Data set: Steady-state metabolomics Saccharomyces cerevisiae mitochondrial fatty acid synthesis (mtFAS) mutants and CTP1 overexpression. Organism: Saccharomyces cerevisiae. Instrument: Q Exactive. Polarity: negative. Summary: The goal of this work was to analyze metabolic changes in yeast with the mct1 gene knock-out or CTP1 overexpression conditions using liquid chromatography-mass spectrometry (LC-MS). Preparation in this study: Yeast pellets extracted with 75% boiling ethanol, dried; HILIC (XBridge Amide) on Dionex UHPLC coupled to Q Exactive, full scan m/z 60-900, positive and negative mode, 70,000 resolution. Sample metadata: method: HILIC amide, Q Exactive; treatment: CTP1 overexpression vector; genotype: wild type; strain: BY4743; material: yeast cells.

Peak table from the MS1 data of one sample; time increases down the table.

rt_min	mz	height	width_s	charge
11.58	175.062	4.4e6	8	-
11.58	162.068	3.9e6	3	1
11.58	107.026	3.8e6	3	-
11.58	133.052	3.7e6	3	-
11.58	119.025	3.7e6	6	-
11.58	146.036	3.6e6	6	-
11.58	150.068	3.6e6	3	-
11.58	186.079	3.0e6	3	-
11.60	131.037	4.2e6	1	-
11.61	184.002	9.3e6	3	1
11.61	175.036	6.3e6	3	-
11.61	145.062	4.9e6	3	-
11.61	131.047	4.6e6	1	-
11.61	169.986	4.2e6	8	-
11.61	113.025	4.1e6	14	-
11.61	85.005	3.7e6	31	-
11.62	131.037	5.5e6	1	-
11.62	144.057	5.1e6	7	-
11.62	163.063	4.6e6	16	-
11.62	123.057	3.7e6	15	-
11.64	130.932	3.6e6	1	-
11.66	267.963	7.8e6	10	-
11.66	131.047	4.6e6	5	-
11.67	109.041	1.3e7	1	-
11.67	131.037	5.5e6	3	1
11.67	89.015	3.4e6	7	-
11.70	109.041	1.1e7	4	-
11.70	83.025	6.3e6	2	-
11.70	131.037	4.4e6	1	-
11.71	114.937	5.6e6	1	-
11.71	214.049	4.5e6	9	-
11.71	450.922	3.7e6	1	-
11.71	338.929	3.7e6	1	-
11.72	131.037	4.6e6	3	-
11.73	251.097	3.2e6	1	-
11.76	250.093	1.1e7	3	-
11.76	142.051	1.0e7	3	-
11.76	352.945	7.0e6	3	1
11.76	112.041	5.7e6	4	-
11.76	160.062	5.1e6	3	-
11.76	124.041	5.1e6	12	-
11.76	190.073	4.4e6	3	-
11.76	158.989	3.8e6	3	-
11.76	254.968	3.6e6	3	-
11.76	119.035	3.2e6	4	-
11.76	154.051	3.6e6	3	-
11.76	202.073	3.4e6	12	-
11.76	281.108	3.2e6	3	1
11.77	109.041	1.2e7	7	-
11.77	148.052	7.8e6	14	-
11.77	83.025	7.4e6	3	-
11.77	124.052	4.6e6	14	-
11.77	92.026	4.4e6	15	-
11.77	121.041	4.1e6	16	-
11.77	122.036	4.0e6	13	-
11.78	130.041	1.4e7	5	-
11.78	132.057	1.1e7	6	1
11.78	91.030	1.0e7	7	-
11.78	171.068	8.1e6	6	-
11.78	157.052	7.4e6	7	1
11.78	131.037	6.2e6	7	-
11.78	159.068	5.2e6	7	-
11.78	160.052	4.3e6	14	-
11.78	133.052	3.9e6	14	-
11.78	187.063	3.7e6	14	-
11.78	156.057	3.4e6	5	-
11.78	189.078	3.2e6	14	-
11.78	198.079	3.1e6	6	1
11.78	183.068	3.0e6	6	-
11.78	403.556	5.8e6	6	-
11.79	340.125	1.5e7	1	1
11.79	263.097	5.4e6	1	-
11.79	321.130	3.4e6	1	-
11.79	220.083	3.4e6	2	-
11.79	280.104	3.4e6	1	-
11.79	233.087	3.3e6	1	-
11.79	251.097	3.2e6	1	1
11.83	316.854	9.0e6	7	-
11.83	406.773	7.1e6	7	-
11.83	263.097	6.0e6	1	1
11.83	218.877	5.7e6	7	-
11.83	332.868	4.9e6	7	-
11.83	428.847	4.7e6	2	-
11.83	504.750	4.7e6	7	-
11.84	233.087	5.1e6	1	-
11.84	147.068	4.4e6	7	-
11.87	133.015	1.3e7	1	-
11.87	175.036	9.9e6	1	-
11.87	88.041	9.0e6	1	-
11.87	115.004	6.3e6	1	-
11.88	176.998	1.3e7	2	-
11.88	109.041	8.8e6	3	-
11.88	107.037	6.1e6	2	-
11.88	131.037	5.5e6	2	1
11.89	133.015	9.1e6	1	-
11.89	116.929	4.5e6	2	-
11.89	406.066	4.4e6	2	-
11.89	278.981	3.5e6	1	-
11.89	135.971	3.3e6	2	-
11.89	96.957	6.0e6	4	-
11.91	446.716	1.0e7	6	-
11.91	656.554	3.3e6	7	-
11.92	131.037	4.4e6	2	-
11.92	83.025	3.6e6	2	-
11.93	482.675	1.5e7	8	-
11.93	234.880	1.3e7	3	-
11.93	408.760	8.2e6	6	-
11.93	580.641	7.3e6	5	-
11.93	484.672	6.5e6	6	-
11.93	392.757	6.2e6	9	-
11.93	134.916	3.3e6	11	-
11.94	138.971	1.5e7	1	-
11.94	542.686	1.3e7	4	1
11.94	310.793	1.2e7	8	-
11.94	79.957	7.1e6	5	-
11.94	642.651	6.0e6	3	-
11.94	439.077	4.7e6	2	-
11.94	131.037	4.7e6	1	-
11.94	618.598	4.6e6	6	-
11.94	776.577	4.5e6	3	-
11.94	174.938	9.5e6	2	-
11.97	107.037	5.6e6	2	-
11.97	148.052	5.2e6	1	-
11.97	145.052	4.8e6	2	-
11.97	83.025	4.6e6	1	-
11.98	234.880	1.5e7	1	-
11.98	97.960	6.6e6	2	-
11.98	678.609	5.4e6	2	-
11.98	582.639	4.4e6	4	-
11.98	439.076	3.8e6	3	-
11.98	680.606	3.2e6	7	-
12.00	79.957	1.0e7	1	-
12.00	176.998	1.4e7	1	1
12.00	138.971	9.5e6	1	-
12.00	109.041	6.2e6	1	-
12.00	91.030	5.8e6	1	-
12.00	130.041	4.9e6	1	-
12.00	132.057	4.9e6	1	-
12.00	107.037	3.7e6	1	-
12.00	148.052	3.6e6	1	-
12.00	120.057	3.5e6	1	-
12.00	134.036	3.4e6	1	-
12.00	171.068	3.4e6	1	-
12.00	157.052	3.2e6	1	-
12.00	90.010	3.1e6	1	-
12.00	83.025	3.1e6	1	-
12.00	216.009	3.0e6	1	-
12.01	544.683	8.7e6	2	-
12.01	778.574	4.9e6	2	-
12.01	98.959	3.2e6	3	-
12.02	642.651	9.2e6	2	-
12.02	776.577	6.7e6	2	-
12.02	79.957	1.2e7	1	-
12.02	506.727	1.1e7	2	-
12.02	408.759	8.7e6	1	-
12.02	446.716	8.3e6	1	-
12.02	132.031	6.5e6	5	-
12.02	196.923	6.0e6	1	-
12.02	484.672	4.9e6	1	-
12.02	370.803	4.0e6	1	-
12.02	233.883	3.2e6	2	-
12.02	263.097	3.2e6	1	-
12.02	180.922	3.0e6	2	-
12.03	174.938	1.0e7	1	-
12.03	116.929	3.3e6	1	-
12.04	176.998	1.0e7	1	-
12.05	97.960	8.9e6	2	-
12.06	176.998	1.5e7	1	-
12.06	130.041	4.3e6	1	1
12.06	132.057	3.6e6	2	-
12.06	310.793	1.3e7	2	-
12.06	482.674	1.2e7	2	-
12.06	330.870	1.0e7	2	-
12.06	776.577	9.4e6	2	1
12.06	580.641	9.0e6	2	1
12.06	678.609	7.2e6	2	-
12.06	484.672	6.5e6	2	-
12.06	156.991	5.0e6	2	-
12.06	618.598	4.8e6	2	-
12.06	316.854	4.8e6	2	-
12.06	392.757	4.4e6	2	-
12.06	263.097	4.1e6	2	-
12.06	218.877	3.9e6	2	-
12.06	308.099	3.6e6	2	-
12.06	233.883	3.6e6	3	-
12.06	306.076	3.6e6	2	1
12.06	716.566	3.4e6	2	-
12.06	134.916	3.2e6	3	-
12.06	644.648	3.2e6	2	-
12.06	680.606	3.0e6	2	-
12.08	79.958	9.0e6	1	-
12.09	506.727	1.3e7	1	-
12.09	544.684	9.0e6	1	-
12.09	580.641	8.3e6	1	-
12.09	776.577	7.9e6	1	-
12.09	678.609	5.7e6	1	-
12.09	778.575	5.1e6	1	-
12.09	716.566	4.0e6	1	-
12.10	106.041	1.0e7	1	-
12.10	176.998	5.4e6	1	-
12.12	444.718	1.5e7	1	-
12.12	542.686	1.3e7	2	-
12.12	97.960	1.1e7	1	-
12.12	310.793	7.5e6	2	-
12.12	446.716	5.2e6	1	-
12.12	482.674	5.2e6	1	-
12.12	544.683	5.2e6	2	-
12.12	330.870	4.4e6	2	-
12.12	678.609	4.3e6	1	-
12.12	580.641	4.3e6	1	-
12.12	132.031	4.1e6	3	-
12.12	233.883	3.3e6	2	-
12.12	218.877	3.2e6	1	-
12.12	408.759	8.4e6	2	-
12.14	101.025	8.6e6	5	-
12.14	106.041	9.5e6	2	-
12.15	642.651	1.2e7	2	1
12.15	776.577	8.2e6	2	-
12.15	370.803	6.9e6	2	-
12.15	109.041	3.4e6	2	-
12.15	778.574	5.1e6	2	-
12.16	176.998	8.8e6	2	-
12.20	97.960	1.4e7	1	-
12.21	176.917	8.4e6	4	-
12.21	75.009	4.2e6	3	-
12.21	117.020	3.7e6	1	-
12.21	195.927	3.0e6	1	-
12.21	196.932	2.9e6	4	-
12.21	97.960	1.1e7	1	-
12.21	130.088	5.9e6	6	-
12.22	445.027	3.9e6	3	-
12.22	579.946	3.2e6	4	1
12.23	176.998	3.4e6	3	-
12.24	79.957	1.5e7	3	-
12.24	294.083	9.0e6	1	1
12.24	132.031	4.7e6	3	-
12.24	106.041	3.9e6	3	-
12.24	347.060	3.3e6	6	-
12.25	174.938	4.3e6	1	-
12.28	420.996	1.2e7	2	-
12.28	138.971	9.6e6	1	-
12.28	323.029	9.4e6	2	-
12.28	174.938	7.7e6	2	-
12.28	176.998	6.5e6	1	-
12.28	134.048	6.5e6	4	1
12.28	109.041	5.4e6	1	-
12.28	438.092	5.1e6	2	-
12.28	83.025	4.2e6	1	-
12.28	91.030	4.2e6	1	-
12.28	116.929	3.7e6	1	-
12.31	444.023	1.2e7	2	1
12.31	438.092	9.4e6	2	1
12.31	174.938	4.8e6	2	-
12.31	606.075	4.8e6	1	-
12.31	439.076	4.5e6	2	-
12.31	130.088	6.0e6	10	-
12.31	294.083	5.3e6	2	1
12.31	109.041	4.7e6	1	-
12.31	83.025	3.7e6	3	-
12.31	91.030	3.3e6	1	-
12.32	101.025	1.3e7	1	1
12.32	196.923	6.9e6	1	-
12.32	75.009	5.4e6	2	-
12.32	133.015	4.3e6	1	1
12.32	176.917	3.6e6	1	-
12.32	89.025	3.0e6	1	-
12.32	566.051	1.0e7	2	-
12.32	216.909	8.4e6	3	-
12.32	603.004	3.1e6	1	1
12.35	141.017	3.3e6	2	-
12.35	98.956	9.3e6	2	-
12.36	236.057	5.4e6	7	-
12.36	420.996	4.6e6	2	-
12.36	78.959	4.4e6	2	-
12.38	78.959	1.1e7	1	-
12.39	78.959	1.5e7	1	-
12.39	106.041	1.1e7	2	-
12.39	161.046	8.2e6	3	1
12.39	101.025	7.9e6	2	-
12.39	109.041	3.2e6	1	-
12.39	98.025	3.1e6	2	-
12.39	117.020	3.0e6	3	-
12.39	141.017	6.1e6	1	-
12.39	133.015	3.0e6	2	-
12.41	106.041	1.1e7	1	1
12.41	178.885	6.7e6	1	-
12.41	196.895	5.9e6	1	-
12.42	106.041	6.1e6	1	-
12.44	439.086	5.1e6	3	-
12.44	638.032	4.4e6	3	1
12.44	562.036	3.9e6	2	1
12.44	662.103	1.1e7	3	1
12.44	178.885	9.0e6	3	-
12.44	782.061	5.7e6	3	1
12.45	272.000	8.2e6	3	-
12.45	196.895	7.8e6	3	-
12.45	141.017	6.7e6	2	1
12.45	216.919	5.9e6	3	-
12.45	294.083	4.9e6	3	1
12.45	133.015	3.3e6	2	-
12.45	101.025	8.7e6	1	-
12.47	78.961	6.7e6	1	-
12.47	158.926	5.9e6	2	-
12.47	337.089	4.3e6	3	-
12.48	134.048	1.4e7	7	1
12.48	106.041	4.5e6	1	-
12.50	194.947	1.2e7	2	-
12.50	205.035	1.1e7	1	1
12.50	314.905	8.6e6	2	-
12.50	178.885	8.0e6	1	-
12.50	112.041	7.7e6	1	-
12.50	336.888	7.1e6	1	-
12.50	178.973	7.0e6	2	-
12.50	196.895	6.1e6	2	-
12.50	158.926	5.5e6	2	-
12.50	574.035	5.4e6	1	-
12.50	760.079	5.2e6	2	1
12.50	318.877	4.5e6	1	-
12.50	232.902	4.3e6	2	-
12.50	164.957	3.7e6	2	-
12.50	460.084	3.6e6	1	-
12.50	352.862	3.0e6	1	-
12.50	456.847	3.0e6	1	-
12.53	436.087	7.1e6	2	-
12.53	338.109	3.7e6	2	-
12.55	436.087	8.2e6	1	-
12.55	338.109	3.3e6	1	-
12.57	166.975	1.3e7	2	-
12.57	89.025	1.1e7	3	-
12.57	376.102	1.0e7	2	-
12.57	194.947	9.4e6	2	-
12.57	124.041	8.0e6	3	1
12.57	113.025	7.5e6	3	-
12.57	141.017	7.4e6	2	-
12.57	132.031	7.4e6	2	-
12.57	101.025	6.2e6	3	-
12.57	179.056	6.1e6	3	1
12.57	383.131	5.7e6	2	1
12.57	71.014	5.4e6	2	-
12.57	482.149	5.2e6	2	1
12.57	85.030	5.0e6	3	-
12.57	119.035	4.2e6	2	-
12.57	127.002	3.6e6	4	-
12.57	168.991	3.2e6	3	-
12.57	125.025	3.2e6	3	-
12.57	216.928	1.4e7	3	-
12.57	220.083	1.4e7	2	1
12.57	232.083	1.2e7	3	1
12.57	574.035	1.2e7	2	1
12.57	378.981	1.0e7	2	1
12.57	198.918	1.0e7	3	-
12.57	322.114	1.0e7	2	1
12.57	70.030	8.4e6	3	-
12.57	202.072	8.2e6	3	1
12.57	160.062	7.9e6	3	1
12.57	280.104	7.9e6	2	1
12.57	460.084	7.4e6	2	1
12.57	178.973	7.3e6	2	-
12.57	520.105	7.2e6	2	1
12.57	318.059	7.2e6	3	-
12.57	346.056	6.5e6	3	-
12.57	314.905	5.8e6	2	-
12.57	130.051	5.5e6	3	-
12.57	422.128	5.5e6	2	1
12.57	131.035	4.6e6	3	-
12.57	536.079	4.5e6	2	1
12.57	294.083	4.4e6	2	1
12.57	164.957	4.0e6	3	-
12.57	232.902	3.9e6	2	-
12.57	540.054	3.8e6	3	-
12.57	362.107	3.7e6	2	-
12.57	356.990	3.4e6	2	-
12.57	681.258	3.3e6	3	1
12.57	336.887	3.3e6	3	-
12.57	158.926	3.3e6	3	-
12.57	498.123	3.3e6	2	1
12.57	506.089	3.2e6	2	1
12.57	378.098	3.0e6	3	1
12.58	322.044	1.0e7	2	1
12.58	337.089	8.7e6	2	1
12.58	387.134	5.4e6	3	1
12.58	111.009	5.3e6	2	-
12.58	580.043	3.1e6	2	1
12.59	161.046	8.7e6	3	-
12.60	112.041	7.8e6	2	-
12.60	574.035	5.3e6	2	-
12.61	75.009	3.9e6	1	-
12.61	98.025	3.0e6	2	-
12.62	111.009	4.7e6	2	-
12.63	113.025	5.8e6	1	-
12.63	275.125	4.4e6	4	1
12.63	161.046	7.9e6	3	-
12.63	194.947	6.7e6	4	-
12.63	101.025	5.2e6	3	-
12.64	141.017	6.0e6	3	1
12.64	111.009	5.1e6	1	-
12.67	178.885	9.4e6	5	-
12.67	289.033	9.4e6	5	1
12.67	196.895	8.2e6	4	-
12.73	604.070	1.1e7	4	-
